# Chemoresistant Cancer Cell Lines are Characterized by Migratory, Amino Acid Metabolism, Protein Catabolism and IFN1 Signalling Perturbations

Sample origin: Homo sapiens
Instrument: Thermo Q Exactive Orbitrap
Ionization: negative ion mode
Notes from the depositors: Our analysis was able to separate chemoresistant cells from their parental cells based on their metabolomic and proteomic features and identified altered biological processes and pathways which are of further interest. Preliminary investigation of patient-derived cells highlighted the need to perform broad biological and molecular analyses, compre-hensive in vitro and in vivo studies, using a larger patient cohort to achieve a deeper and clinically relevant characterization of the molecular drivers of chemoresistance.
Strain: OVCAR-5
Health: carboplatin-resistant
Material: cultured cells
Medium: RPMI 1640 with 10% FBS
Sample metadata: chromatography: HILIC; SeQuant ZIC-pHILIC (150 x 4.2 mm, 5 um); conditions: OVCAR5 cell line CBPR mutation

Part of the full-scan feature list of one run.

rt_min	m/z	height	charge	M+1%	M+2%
11.03	172.9575	2.5e5	-	-	-
11.08	472.6296	2.2e6	-	-	-
11.08	119.0347	6.1e5	-	-	-
11.08	203.0672	5.3e5	-	-	-
11.08	678.4987	3.3e5	-	-	-
11.08	249.9364	2.5e5	-	-	-
11.09	585.2030	1.1e6	1	23	-
11.09	470.6315	8.5e5	-	-	-
11.09	149.0468	6.4e5	-	-	-
11.09	589.1986	4.7e5	-	-	-
11.09	203.8673	3.8e5	-	-	-
11.09	588.2038	3.4e5	-	-	-
11.09	147.0296	2.7e5	-	-	-
11.11	247.9392	1.1e6	-	-	-
11.11	359.0158	7.4e5	-	-	-
11.11	600.3794	3.2e5	-	-	-
11.11	784.1478	2.5e5	-	-	-
11.12	227.9761	5.5e5	-	-	-
11.12	150.0393	5.0e5	-	-	-
11.12	361.0138	2.9e5	-	-	-
11.12	561.5619	2.7e5	-	-	-
11.12	229.9737	2.7e5	-	-	-
11.14	403.6607	1.9e6	-	-	-
11.14	401.6629	1.8e6	-	-	-
11.14	587.2006	1.2e6	-	-	-
11.14	405.6588	1.1e6	-	-	-
11.14	399.6652	8.1e5	-	-	-
11.14	154.0573	7.4e5	-	-	-
11.14	492.5934	5.5e5	-	-	-
11.14	478.6235	4.4e5	-	-	-
11.14	563.5600	4.3e5	-	-	-
11.14	490.5953	4.0e5	-	-	-
11.14	407.6565	3.6e5	-	-	-
11.14	205.7971	3.4e5	-	-	-
11.14	494.5916	3.3e5	-	-	-
11.14	565.5583	2.6e5	-	-	-
11.20	294.7994	3.1e5	-	-	-
11.22	145.0338	3.6e5	-	-	-
11.25	221.8616	3.5e5	-	-	-
11.26	212.8615	5.3e5	-	-	-
11.26	301.7937	4.8e5	-	-	-
11.26	299.7956	3.7e5	-	-	-
11.26	121.9306	3.6e5	-	-	-
11.26	205.8674	3.2e5	-	-	-
11.26	205.8161	2.9e5	-	-	-
11.26	376.1174	2.8e5	-	-	-
11.26	203.8694	2.7e5	-	-	-
11.28	176.0021	9.3e5	-	-	-
11.28	144.9752	4.9e5	-	-	-
11.29	189.0401	2.3e6	1	9	-
11.29	130.9309	5.9e5	-	-	-
11.31	210.8630	5.3e5	-	-	-
11.31	132.9291	2.4e5	-	-	-
11.32	286.9383	6.8e5	-	-	-
11.32	597.3862	5.6e5	-	-	-
11.32	288.9363	5.1e5	-	-	-
11.32	219.8637	4.3e5	-	-	-
11.32	225.0640	3.5e5	-	-	-
11.32	196.8315	3.4e5	-	-	-
11.34	176.0713	4.1e5	-	-	-
11.34	250.0362	2.3e5	-	-	-
11.35	98.9336	1.0e6	-	-	-
11.35	215.1095	3.6e5	-	-	-
11.37	187.0972	3.8e5	-	-	-
11.37	137.9537	2.8e5	-	-	-
11.38	238.0952	2.9e5	-	-	-
11.40	364.0814	5.6e5	-	-	-
11.40	366.1400	2.7e5	-	-	-
11.43	353.0296	1.4e6	-	-	-
11.43	283.0779	4.2e5	-	-	-
11.43	145.0053	3.6e5	-	-	-
11.43	168.0497	3.5e5	-	-	-
11.43	314.6938	2.8e5	-	-	-
11.44	207.0245	2.6e5	-	-	-
11.46	194.8339	2.6e5	-	-	-
11.49	145.0759	5.4e5	-	-	-
11.49	303.7303	4.7e5	-	-	-
11.49	229.0326	3.0e5	-	-	-
11.50	145.0308	2.1e6	-	-	-
11.50	205.8658	3.8e5	-	-	-
11.52	239.8185	5.8e5	-	-	-
11.52	270.9711	4.7e5	-	-	-
11.52	203.8680	3.7e5	-	-	-
11.52	224.8015	2.4e5	-	-	-
11.53	241.8167	6.1e5	-	-	-
11.55	369.8637	9.6e5	-	-	-
11.55	384.6994	7.5e5	-	-	-
11.55	240.8086	5.4e5	-	-	-
11.55	140.9123	3.5e5	-	-	-
11.56	230.8530	1.5e6	-	-	-
11.56	143.9187	1.2e6	-	-	-
11.56	319.7855	8.5e5	-	-	-
11.56	359.6783	8.1e5	-	-	-
11.56	367.8659	7.8e5	-	-	-
11.56	238.8109	6.4e5	-	-	-
11.58	248.8190	1.4e6	-	-	-
11.58	321.7837	1.1e6	-	-	-
11.58	357.6807	1.1e6	-	-	-
11.58	123.9886	1.0e6	-	-	-
11.58	386.6974	8.1e5	-	-	-
11.58	215.7870	4.7e5	-	-	-
11.58	361.6763	4.6e5	-	-	-
11.58	382.7016	4.3e5	-	-	-
11.58	290.7972	4.0e5	-	-	-
11.59	232.8510	1.6e6	-	-	-
11.59	273.0757	7.0e5	-	-	-
11.59	145.0969	6.6e5	-	-	-
11.59	323.6937	4.6e5	-	-	-
11.59	321.6962	4.4e5	-	-	-
11.59	124.9909	4.4e5	-	-	-
11.59	219.1749	3.0e5	-	-	-
11.59	388.6958	2.9e5	-	-	-
11.59	188.8957	2.7e5	-	-	-
11.61	332.9551	6.1e5	-	-	-
11.61	355.6834	4.1e5	-	-	-
11.61	371.8615	3.4e5	-	-	-
11.61	678.5009	2.8e5	-	-	-
11.63	163.8820	1.7e6	-	-	-
11.63	323.7820	5.6e5	-	-	-
11.63	337.7516	5.6e5	-	-	-
11.63	211.7922	4.3e5	-	-	-
11.64	146.9653	2.3e6	-	-	-
11.64	339.7498	8.7e5	-	-	-
11.64	208.0458	8.6e5	-	-	-
11.64	167.0573	4.6e5	-	-	-
11.66	250.8170	1.8e6	-	-	-
11.66	263.7777	1.2e6	-	-	-
11.66	145.0940	9.0e5	-	-	-
11.66	252.8146	8.7e5	-	-	-
11.66	250.8911	7.7e5	-	-	-
11.66	341.7474	6.4e5	-	-	-
11.66	150.9205	6.2e5	-	-	-
11.67	248.8933	1.9e6	-	-	-
11.67	213.7898	6.8e5	-	-	-
11.67	400.8611	3.8e5	-	-	-
11.69	275.9432	6.8e5	-	-	-
11.69	224.8707	4.6e5	-	-	-
11.69	423.8145	3.0e5	-	-	-
11.70	513.7421	7.3e5	-	-	-
11.72	121.0504	2.5e6	-	-	-
11.72	145.0205	7.4e5	-	-	-
11.72	222.8740	5.1e5	-	-	-
11.72	292.7838	4.6e5	-	-	-
11.72	101.0240	2.5e5	-	-	-
11.73	230.0278	1.0e6	-	-	-
11.73	112.9854	4.5e5	-	-	-
11.73	145.0135	4.1e5	-	-	-
11.75	146.0820	1.0e6	-	-	-
11.75	221.7888	3.7e5	-	-	-
11.76	151.0256	2.6e6	-	-	-
11.76	288.1559	5.5e5	-	-	-
11.78	224.9740	3.8e5	-	-	-
11.79	145.0257	2.1e6	-	-	-
11.79	741.4972	5.7e5	-	-	-
11.79	359.0050	4.3e5	-	-	-
11.81	180.0334	1.1e6	-	-	-
11.82	145.9379	1.5e6	-	-	-
11.82	144.1723	1.4e6	-	-	-
11.82	145.0029	1.2e6	-	-	-
11.82	145.0790	8.8e5	-	-	-
11.82	511.7444	8.2e5	-	-	-
11.84	243.0617	1.7e6	-	-	-
11.84	221.8113	4.1e5	-	-	-
11.84	432.5561	3.6e5	-	-	-
11.84	509.7463	3.5e5	-	-	-
11.85	229.0325	6.4e5	-	-	-
11.85	207.0506	6.3e5	-	-	-
11.85	403.5544	4.7e5	-	-	-
11.85	87.0084	2.6e5	-	-	-
11.87	148.0581	7.5e5	-	-	-
11.87	346.8399	6.0e5	-	-	-
11.87	334.8826	5.5e5	-	-	-
11.88	335.8767	2.4e6	-	-	-
11.88	424.8096	1.9e6	-	-	-
11.88	356.1376	7.4e5	-	-	-
11.90	344.8422	2.0e6	-	-	-
11.90	336.6545	6.8e5	-	-	-
11.91	208.9698	1.7e6	-	-	-
11.91	145.0974	1.2e6	-	-	-
11.91	313.0898	1.2e6	-	-	-
11.91	297.9027	7.7e5	-	-	-
11.91	92.0671	3.7e5	-	-	-
11.93	145.0062	1.1e6	-	-	-
11.93	426.8079	4.8e5	-	-	-
11.93	335.0719	4.5e5	-	-	-
11.94	340.8467	2.4e6	-	-	-
11.94	167.0321	1.7e6	-	-	-
11.94	145.0178	9.9e5	-	-	-
11.94	145.0839	8.9e5	-	-	-
11.94	354.0331	8.4e5	-	-	-
11.94	295.9046	7.4e5	-	-	-
11.94	534.4488	4.7e5	-	-	-
11.94	314.6940	4.2e5	-	-	-
11.94	105.9385	2.5e5	-	-	-
11.96	107.9337	1.4e6	-	-	-
11.96	597.3860	1.2e6	-	-	-
11.96	530.4537	9.6e5	-	-	-
11.96	123.9063	4.9e5	-	-	-
11.96	428.5600	3.7e5	-	-	-
11.97	420.8134	1.8e6	-	-	-
